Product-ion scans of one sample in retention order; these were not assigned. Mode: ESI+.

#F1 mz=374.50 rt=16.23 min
119.049, 16
129.053, 12
149.024, 33
157.101, 13
193.099, 21
201.049, 19
257.074, 100
258.077, 18
267.123, 18
345.237, 13
351.207, 14
353.207, 33
355.066, 19
359.159, 29
360.167, 13
365.154, 20
365.283, 21
367.189, 22
368.340, 13
370.307, 13
371.276, 29
372.284, 11

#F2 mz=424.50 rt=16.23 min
119.048, 27
119.085, 59
221.084, 19
267.121, 37
295.106, 24
371.254, 20
377.165, 22
387.252, 28
389.266, 26
405.260, 32
407.219, 29
407.278, 33
408.292, 47
409.167, 71
409.275, 23
410.167, 20
414.307, 20
415.122, 100
415.244, 28
416.129, 19
419.224, 24
420.257, 26

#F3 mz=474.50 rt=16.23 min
104.107, 23
124.999, 5
184.073, 100
185.077, 8
306.279, 5
311.256, 8
341.018, 7
429.089, 5
445.119, 7
452.321, 4
453.169, 15
454.171, 4
461.237, 5
463.246, 6
464.289, 6

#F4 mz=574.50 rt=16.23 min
257.226, 18
337.270, 34
464.287, 27
494.321, 26
497.200, 22
551.299, 17
553.262, 23
556.276, 100
557.286, 37
559.290, 20
560.198, 20
561.311, 34
562.318, 25
563.332, 35
564.312, 32
565.257, 22
566.268, 27
568.308, 17
568.391, 41
570.307, 17
571.278, 17
572.309, 16

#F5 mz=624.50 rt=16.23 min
355.068, 71
356.071, 27
357.068, 17
361.275, 46
532.272, 24
603.301, 18
605.349, 17
609.373, 18
610.188, 100
611.183, 68
612.198, 33
613.184, 21
613.325, 15
614.176, 16
615.446, 19
616.179, 43
616.437, 16
617.176, 39
618.338, 19
619.340, 16
619.496, 25
621.310, 27

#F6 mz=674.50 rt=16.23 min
221.085, 38
341.011, 52
342.010, 39
427.362, 82
429.090, 85
430.087, 37
532.284, 60
651.437, 37
653.385, 37
654.378, 36
656.353, 37
656.436, 59
657.331, 61
657.444, 41
658.408, 39
659.271, 100
660.268, 59
660.462, 43
661.379, 48
663.416, 65
665.430, 54
671.290, 35

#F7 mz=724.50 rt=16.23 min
112.897, 50
184.073, 55
343.065, 45
377.230, 48
479.313, 61
494.333, 39
532.282, 82
687.458, 68
701.243, 38
704.472, 80
707.328, 47
708.418, 40
713.373, 47
715.320, 43
716.343, 60
717.201, 100
717.305, 45
718.402, 71
719.229, 57
719.371, 50
720.384, 47
721.390, 55

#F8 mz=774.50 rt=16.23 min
184.072, 47
399.142, 11
409.164, 6
415.127, 10
425.135, 7
532.285, 14
660.367, 6
731.371, 7
738.463, 6
753.476, 6
754.469, 6
758.221, 16
758.574, 100
759.218, 15
759.568, 53
760.574, 32
761.226, 8
761.574, 14
762.574, 6
766.492, 6
770.469, 12
771.461, 8

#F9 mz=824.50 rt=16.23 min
184.074, 42
343.076, 40
415.121, 66
425.140, 59
426.136, 40
516.308, 54
532.285, 100
533.283, 42
801.487, 36
803.410, 57
804.411, 34
805.481, 55
808.572, 47
810.598, 97
813.465, 53
816.447, 45
817.402, 39
819.391, 89
820.407, 68
820.495, 82
821.411, 45
822.532, 39

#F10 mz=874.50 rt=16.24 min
415.129, 36
453.169, 58
516.292, 44
532.277, 100
533.280, 80
602.481, 37
734.066, 35
851.531, 33
852.427, 47
853.141, 33
855.481, 37
860.505, 45
862.405, 38
863.273, 35
863.376, 38
865.388, 49
866.406, 66
868.545, 90
868.633, 38
870.526, 33
871.539, 57
872.447, 56

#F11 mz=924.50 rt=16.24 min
416.213, 16
516.309, 51
517.310, 14
532.283, 100
533.293, 33
752.335, 13
826.276, 15
903.526, 13
904.396, 20
906.279, 13
906.446, 14
907.271, 19
908.567, 12
910.607, 13
910.656, 13
913.452, 14
914.183, 12
914.952, 14
915.523, 21
917.338, 37
918.333, 14
924.502, 14

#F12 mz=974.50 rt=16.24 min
416.216, 29
516.309, 31
532.280, 100
533.288, 25
534.254, 13
556.271, 15
557.291, 10
702.341, 13
796.422, 10
953.544, 10
954.516, 15
956.580, 22
956.870, 10
958.159, 12
960.597, 11
963.517, 12
966.114, 10
966.561, 11
967.514, 13
970.109, 10
970.482, 12
972.139, 10

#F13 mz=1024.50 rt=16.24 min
343.077, 20
416.213, 39
516.309, 29
532.279, 100
533.286, 21
702.344, 30
740.330, 22
1001.374, 21
1002.502, 21
1003.482, 19
1006.447, 22
1008.532, 21
1009.637, 19
1010.656, 19
1012.541, 18
1013.562, 17
1014.150, 22
1015.654, 22
1016.612, 23
1018.621, 47
1019.606, 20
1021.996, 17

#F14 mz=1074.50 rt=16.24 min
343.070, 26
416.214, 24
516.316, 19
532.284, 100
533.296, 20
1036.053, 19
1055.240, 29
1055.533, 37
1055.989, 21
1057.633, 30
1057.904, 19
1058.434, 30
1058.628, 19
1060.505, 26
1061.566, 25
1063.115, 21
1063.595, 48
1067.770, 24
1069.016, 19
1069.420, 18
1071.052, 22
1071.572, 43

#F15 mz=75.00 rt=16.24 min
51.023, 7
53.002, 22
53.038, 5
59.049, 100
61.035, 9
65.036, 7
69.043, 22
73.067, 4

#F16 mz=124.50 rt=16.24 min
55.054, 10
58.065, 75
59.050, 25
59.073, 23
60.052, 9
61.028, 8
65.039, 23
72.083, 9
73.067, 17
77.038, 19
91.056, 10
93.060, 9
97.073, 9
106.066, 10
108.079, 10
109.075, 10
114.090, 13
118.087, 100
119.088, 12
121.034, 15
121.085, 11
122.095, 13

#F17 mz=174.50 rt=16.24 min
91.055, 17
93.061, 17
95.082, 17
105.070, 24
107.049, 23
115.058, 14
118.082, 14
121.030, 20
133.068, 23
134.071, 15
135.047, 59
135.106, 23
149.024, 64
150.027, 13
157.099, 16
158.155, 100
161.099, 15
162.113, 31
163.037, 16
163.125, 17
170.094, 26
171.100, 19

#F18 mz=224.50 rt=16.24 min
69.070, 22
73.064, 21
77.037, 31
79.054, 20
91.056, 25
93.068, 38
133.094, 27
149.022, 100
159.066, 33
163.041, 19
165.053, 31
173.084, 19
175.148, 20
177.058, 28
205.160, 96
211.147, 20
214.090, 20
217.111, 25
218.119, 20
219.177, 34
220.183, 29
222.112, 26

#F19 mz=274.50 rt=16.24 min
57.069, 5
149.022, 100
150.024, 14
205.084, 9
256.298, 12

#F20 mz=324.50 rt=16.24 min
112.896, 38
135.114, 38
191.179, 34
205.087, 44
211.200, 33
275.208, 28
284.294, 29
301.156, 40
302.302, 66
308.196, 38
311.196, 29
311.223, 30
312.257, 30
312.322, 54
313.217, 45
314.339, 55
316.248, 29
317.118, 58
318.298, 71
319.296, 36
320.293, 100
321.210, 31

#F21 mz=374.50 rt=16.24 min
119.049, 9
133.065, 9
149.024, 25
157.101, 15
193.103, 26
201.046, 13
257.074, 100
258.078, 23
266.999, 10
267.126, 10
349.231, 9
351.193, 12
353.211, 26
355.075, 10
355.287, 10
359.157, 24
360.163, 14
362.317, 13
363.156, 9
367.196, 11
369.331, 9
371.276, 10

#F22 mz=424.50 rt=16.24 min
119.047, 26
119.085, 44
257.067, 19
267.119, 26
343.077, 18
371.258, 25
373.160, 20
377.161, 18
387.176, 18
387.247, 18
389.275, 25
401.209, 18
405.256, 23
407.273, 42
408.287, 35
409.160, 62
415.120, 100
415.219, 38
416.124, 33
417.204, 20
419.215, 25
420.251, 24

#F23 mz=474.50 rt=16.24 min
104.106, 22
125.000, 5
184.074, 100
185.077, 10
311.260, 7
341.019, 6
429.093, 4
445.124, 6
452.285, 4
453.171, 19
454.171, 5
461.238, 10
463.247, 9
464.268, 8

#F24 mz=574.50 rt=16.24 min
337.273, 29
464.289, 21
494.327, 26
497.205, 25
551.301, 22
552.310, 21
555.256, 29
556.280, 100
557.088, 23
557.289, 39
559.196, 20
559.303, 21
560.206, 26
560.289, 22
561.222, 24
561.326, 49
562.309, 26
563.318, 45
565.262, 34
568.396, 66
569.286, 31
572.374, 31

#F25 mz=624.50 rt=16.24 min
221.084, 29
281.057, 22
343.080, 21
355.068, 74
356.071, 28
361.276, 35
532.276, 26
533.280, 21
605.252, 22
607.334, 23
610.185, 100
610.423, 23
611.190, 62
612.191, 57
613.177, 24
615.307, 22
616.164, 63
616.428, 27
617.194, 27
617.356, 20
617.451, 22
620.380, 20

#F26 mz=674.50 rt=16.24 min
399.142, 32
427.361, 34
428.363, 26
429.087, 100
430.089, 27
431.097, 28
465.306, 44
532.277, 54
651.275, 47
653.418, 31
654.133, 29
654.406, 42
656.433, 56
657.365, 37
658.361, 35
659.252, 80
660.458, 67
661.380, 28
663.386, 39
664.154, 35
665.434, 28
671.325, 44

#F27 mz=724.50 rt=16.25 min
184.073, 46
343.076, 56
529.192, 79
532.284, 97
701.371, 64
702.367, 78
703.352, 69
704.482, 100
705.272, 62
706.407, 58
707.380, 93
708.408, 51
709.409, 67
711.382, 65
712.395, 51
716.349, 47
717.202, 69
717.340, 51
718.201, 56
718.407, 72
721.342, 79
722.451, 71

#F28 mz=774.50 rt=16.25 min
184.072, 41
343.067, 5
409.165, 6
415.121, 7
516.303, 7
532.276, 12
533.294, 7
737.449, 7
754.430, 9
758.232, 13
758.566, 100
759.221, 8
759.567, 41
760.221, 9
760.571, 37
761.589, 9
763.224, 7
768.390, 12
769.433, 13
770.446, 7
771.392, 7
772.588, 5

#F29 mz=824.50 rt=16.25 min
184.077, 29
343.075, 31
415.128, 57
425.137, 34
516.311, 68
532.282, 100
801.293, 27
803.301, 26
805.270, 32
806.439, 43
806.582, 34
808.577, 41
810.413, 47
810.565, 26
813.469, 35
818.336, 34
819.375, 67
820.378, 43
820.531, 58
821.522, 27
822.519, 54
822.761, 40

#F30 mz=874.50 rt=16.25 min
453.171, 35
467.209, 19
516.294, 45
517.310, 24
532.281, 100
533.285, 32
718.394, 18
852.524, 20
854.494, 20
856.952, 23
857.372, 25
857.494, 38
858.512, 25
860.490, 23
862.423, 23
863.436, 56
864.190, 28
866.567, 28
868.339, 28
870.463, 30
871.450, 27
872.458, 19

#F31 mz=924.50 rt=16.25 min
416.209, 37
516.312, 94
520.289, 21
532.282, 100
533.278, 35
534.286, 32
556.281, 22
901.147, 21
904.509, 19
906.477, 24
907.264, 35
907.454, 24
908.236, 19
910.420, 25
910.666, 42
913.369, 28
915.336, 32
915.575, 24
917.348, 34
917.456, 19
918.335, 31
920.507, 36

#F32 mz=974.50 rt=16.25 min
416.213, 12
472.562, 12
473.205, 9
494.321, 13
516.303, 14
532.277, 100
533.276, 24
534.282, 13
535.271, 11
556.282, 10
918.187, 10
951.003, 10
952.508, 15
953.144, 13
955.553, 17
960.511, 10
963.113, 11
965.419, 17
965.574, 14
968.213, 17
972.321, 13
972.455, 15

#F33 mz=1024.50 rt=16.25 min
120.082, 28
136.074, 21
416.212, 21
417.226, 25
463.216, 16
516.302, 30
532.271, 100
533.283, 30
556.275, 23
702.341, 17
1002.138, 23
1003.775, 32
1010.541, 23
1010.929, 15
1011.890, 26
1013.836, 27
1015.771, 21
1017.637, 17
1018.198, 19
1018.622, 26
1020.515, 18
1021.093, 18

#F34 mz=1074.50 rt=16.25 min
120.083, 18
416.213, 57
516.312, 24
532.271, 100
533.286, 39
556.276, 18
697.226, 21
702.332, 30
976.183, 17
1050.709, 21
1051.647, 23
1052.955, 19
1053.707, 19
1054.228, 18
1057.137, 33
1057.553, 22
1058.675, 36
1064.416, 34
1067.595, 19
1069.053, 22
1071.442, 19
1072.608, 22

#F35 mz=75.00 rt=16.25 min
53.003, 23
53.039, 5
56.050, 4
58.068, 5
59.049, 100
60.080, 11
61.031, 7
63.024, 4
69.045, 21
70.066, 5

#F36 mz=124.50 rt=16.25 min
55.054, 5
58.066, 59
59.050, 36
59.073, 15
65.039, 14
70.066, 7
72.083, 9
73.066, 13
77.039, 11
79.055, 6
84.959, 5
91.054, 7
93.059, 8
106.072, 5
108.084, 9
109.012, 8
114.093, 8
118.088, 100
119.093, 12
121.031, 12
121.079, 5
122.099, 9

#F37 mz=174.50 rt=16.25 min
77.039, 14
79.055, 17
93.070, 19
97.065, 16
105.068, 19
107.049, 16
121.029, 16
131.086, 15
133.066, 23
135.042, 25
135.112, 23
143.083, 17
149.023, 51
150.026, 16
156.047, 18
157.081, 14
158.154, 100
159.079, 19
162.113, 25
163.040, 19
165.087, 14
170.095, 20

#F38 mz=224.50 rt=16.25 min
91.053, 18
93.070, 29
95.086, 17
121.067, 19
129.066, 19
141.000, 20
149.022, 85
159.065, 41
165.054, 40
175.148, 18
177.054, 20
179.108, 17
205.158, 100
206.161, 19
207.160, 27
209.151, 21
214.089, 23
214.251, 19
217.110, 31
219.176, 43
220.180, 34
222.109, 18

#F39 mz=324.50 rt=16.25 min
95.085, 23
112.896, 32
133.095, 24
191.180, 33
197.931, 38
211.210, 26
212.237, 22
270.272, 23
284.296, 42
289.158, 29
297.233, 24
302.147, 35
302.309, 100
304.297, 22
307.247, 32
312.230, 25
312.330, 78
313.218, 25
314.341, 27
317.114, 31
318.301, 69
320.294, 65

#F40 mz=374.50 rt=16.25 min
115.053, 10
119.049, 8
133.063, 10
135.113, 9
149.021, 26
157.100, 12
193.101, 20
199.923, 8
201.044, 15
203.062, 10
257.071, 100
258.074, 19
266.995, 9
353.210, 16
355.071, 11
355.207, 13
359.156, 23
360.161, 9
363.214, 8
364.256, 9
365.285, 9
371.273, 20

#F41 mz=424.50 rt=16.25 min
119.085, 54
257.076, 24
273.068, 35
343.067, 31
369.246, 28
373.156, 32
377.163, 30
387.254, 24
389.266, 33
403.235, 26
405.258, 24
407.272, 44
408.286, 92
409.168, 46
409.269, 37
415.120, 100
415.217, 36
415.267, 28
416.133, 35
419.220, 27
420.249, 31
421.234, 35

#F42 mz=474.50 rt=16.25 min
86.096, 4
104.106, 26
124.999, 5
184.073, 100
185.076, 15
311.256, 8
341.018, 6
429.089, 4
445.121, 6
453.169, 17
454.170, 4
461.232, 8
463.245, 7
464.283, 10
465.119, 4

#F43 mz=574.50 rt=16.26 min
337.275, 24
494.329, 18
532.286, 17
551.287, 16
553.294, 32
554.315, 18
556.284, 100
557.095, 20
557.283, 41
558.284, 23
559.309, 38
560.222, 21
561.325, 34
562.293, 16
563.340, 27
564.343, 17
565.291, 19
566.391, 18
567.247, 19
568.287, 16
568.396, 31
569.299, 19

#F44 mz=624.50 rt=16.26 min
221.086, 18
281.052, 17
343.073, 22
355.071, 60
356.075, 21
357.069, 16
361.272, 49
532.273, 32
605.292, 16
606.383, 17
607.375, 19
609.298, 16
610.186, 100
611.187, 63
612.178, 44
613.185, 20
616.176, 35
616.435, 26
617.184, 24
617.342, 18
617.456, 17
619.488, 25

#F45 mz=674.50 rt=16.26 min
343.068, 40
355.065, 36
427.352, 69
428.358, 32
429.089, 80
430.088, 32
431.087, 32
465.295, 34
532.273, 88
652.405, 47
653.201, 52
656.425, 44
657.240, 32
658.344, 41
659.266, 100
660.248, 36
660.452, 52
661.270, 52
661.387, 33
663.373, 46
664.161, 38
667.383, 42

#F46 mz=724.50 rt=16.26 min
184.071, 44
343.068, 49
437.186, 34
532.280, 70
633.316, 36
701.297, 34
703.316, 49
704.353, 38
704.488, 57
705.367, 38
705.482, 65
708.474, 34
709.434, 48
710.328, 57
710.405, 53
711.327, 42
715.300, 62
716.368, 37
717.217, 100
717.350, 81
718.219, 54
721.386, 91

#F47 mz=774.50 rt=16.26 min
184.072, 45
343.075, 9
399.148, 8
415.119, 8
532.275, 16
533.288, 6
737.447, 6
754.422, 9
756.134, 6
756.208, 6
758.223, 17
758.567, 100
759.214, 8
759.576, 66
760.206, 11
760.576, 34
761.582, 9
762.421, 6
765.368, 8
766.598, 7
769.436, 14
771.437, 7

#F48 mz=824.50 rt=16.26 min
184.075, 38
343.076, 28
415.123, 55
532.284, 100
534.291, 33
787.417, 30
806.549, 40
808.598, 41
809.587, 31
810.532, 30
810.603, 35
811.397, 36
811.584, 29
814.471, 38
815.458, 35
817.499, 35
819.385, 64
820.457, 30
820.535, 26
821.422, 35
821.555, 26
822.427, 34

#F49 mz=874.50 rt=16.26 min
343.076, 22
415.119, 20
453.161, 25
516.317, 33
532.285, 100
533.291, 30
736.390, 24
851.382, 29
853.280, 23
853.420, 28
854.532, 20
855.512, 23
856.493, 27
857.370, 39
857.525, 43
860.548, 28
861.440, 38
863.582, 27
864.402, 23
869.430, 24
870.785, 23
871.543, 20

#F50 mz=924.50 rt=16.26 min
516.309, 71
517.306, 23
520.281, 18
532.281, 100
533.284, 41
556.286, 20
698.392, 17
902.409, 25
903.115, 19
903.425, 18
907.045, 17
907.246, 31
907.417, 19
909.415, 30
909.882, 17
913.389, 22
914.568, 22
916.354, 19
916.986, 19
917.470, 36
918.360, 32
918.569, 19

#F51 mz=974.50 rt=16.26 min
343.080, 9
416.220, 10
473.212, 8
494.323, 9
516.308, 30
517.314, 12
532.282, 100
533.276, 31
534.277, 8
535.258, 8
580.290, 7
952.493, 9
957.374, 11
957.599, 10
958.326, 11
962.338, 9
966.855, 8
969.577, 11
970.024, 9
971.978, 12
972.270, 17
972.520, 8

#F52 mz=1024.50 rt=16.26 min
416.213, 24
516.305, 13
517.309, 15
532.280, 100
533.281, 26
534.282, 19
646.133, 13
1001.559, 18
1006.681, 13
1007.432, 18
1008.814, 26
1012.648, 14
1013.608, 22
1014.534, 22
1016.105, 15
1016.246, 18
1018.010, 14
1018.564, 15
1019.271, 14
1020.161, 13
1020.525, 21
1022.267, 15

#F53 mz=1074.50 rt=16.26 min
516.308, 24
532.280, 100
533.286, 24
1050.673, 26
1051.195, 22
1053.612, 24
1054.402, 26
1054.653, 58
1056.623, 39
1057.276, 30
1057.413, 21
1058.451, 18
1058.841, 21
1060.273, 33
1061.572, 24
1062.589, 21
1065.187, 21
1065.422, 21
1066.424, 39
1067.955, 24
1069.172, 29
1069.581, 60

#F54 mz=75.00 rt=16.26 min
53.003, 4
56.049, 5
58.066, 4
58.871, 6
59.050, 100
60.047, 6
69.045, 17
70.064, 4
72.082, 10

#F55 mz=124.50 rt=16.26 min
58.030, 6
58.065, 71
59.049, 31
59.072, 15
60.048, 6
65.038, 25
72.080, 13
73.065, 14
77.039, 12
79.054, 9
81.069, 7
91.054, 7
105.067, 8
107.070, 6
109.010, 6
115.055, 6
117.065, 8
118.086, 100
119.080, 9
121.030, 18
121.074, 13
122.092, 9

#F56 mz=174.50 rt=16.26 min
77.036, 18
89.062, 16
91.052, 18
112.894, 17
117.056, 16
121.025, 19
133.064, 25
135.043, 52
135.100, 31
146.082, 17
149.022, 81
151.102, 16
152.142, 17
157.081, 17
158.095, 27
158.152, 100
159.088, 22
162.111, 27
163.038, 25
170.094, 19
171.084, 15
171.149, 18

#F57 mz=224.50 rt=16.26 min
67.054, 28
77.038, 23
91.054, 23
93.069, 25
95.083, 19
120.060, 26
147.079, 22
149.022, 100
159.063, 33
165.051, 31
173.095, 23
177.054, 19
203.142, 21
205.158, 81
206.158, 21
209.150, 23
214.252, 23
217.115, 24
219.171, 50
220.180, 44
221.190, 20
222.114, 22

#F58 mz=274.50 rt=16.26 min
149.023, 100
150.029, 12
205.087, 7
256.301, 16
270.281, 5

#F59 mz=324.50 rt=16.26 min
95.085, 22
112.897, 40
135.116, 33
191.178, 28
197.928, 26
277.893, 25
301.139, 24
302.305, 67
304.294, 24
306.182, 22
307.237, 28
309.159, 36
311.173, 33
312.328, 64
313.238, 36
313.323, 28
314.344, 42
317.116, 21
318.243, 22
318.300, 100
320.295, 74
321.292, 34

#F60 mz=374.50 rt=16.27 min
119.048, 11
133.063, 10
135.113, 9
148.060, 8
149.021, 23
157.103, 15
193.101, 19
201.044, 22
203.062, 13
257.072, 100
258.075, 25
351.192, 14
353.210, 22
354.212, 8
355.071, 18
359.153, 32
365.162, 8
365.281, 10
366.285, 11
367.190, 13
371.270, 27
372.283, 8

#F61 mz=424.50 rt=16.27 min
119.085, 46
267.123, 19
273.065, 21
343.074, 20
371.254, 27
373.155, 24
377.158, 30
387.256, 25
389.270, 30
405.265, 22
407.280, 38
408.284, 54
409.166, 32
409.279, 23
410.274, 17
415.120, 100
416.131, 19
416.218, 19
419.221, 18
420.248, 19
421.222, 16
421.258, 18

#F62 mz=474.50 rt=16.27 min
86.095, 5
104.106, 24
124.999, 5
184.074, 100
185.077, 11
311.259, 7
341.019, 5
429.092, 4
445.121, 6
453.168, 15
454.177, 5
461.231, 8
463.249, 9
464.277, 9
465.125, 5
465.286, 5

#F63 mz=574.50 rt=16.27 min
337.269, 39
464.275, 23
494.324, 27
497.207, 22
550.322, 20
551.293, 28
553.293, 33
555.284, 32
556.275, 100
557.279, 48
559.201, 31
559.304, 32
560.209, 21
561.310, 62
562.325, 26
563.335, 42
564.346, 18
565.277, 37
566.363, 30
567.258, 20
568.395, 41
569.377, 22

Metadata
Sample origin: Homo sapiens
Instrument: TripleTOF 5600+
Sample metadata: material: serum; clinical group: NASH without carcinoma; method: SWATH positive mode
Data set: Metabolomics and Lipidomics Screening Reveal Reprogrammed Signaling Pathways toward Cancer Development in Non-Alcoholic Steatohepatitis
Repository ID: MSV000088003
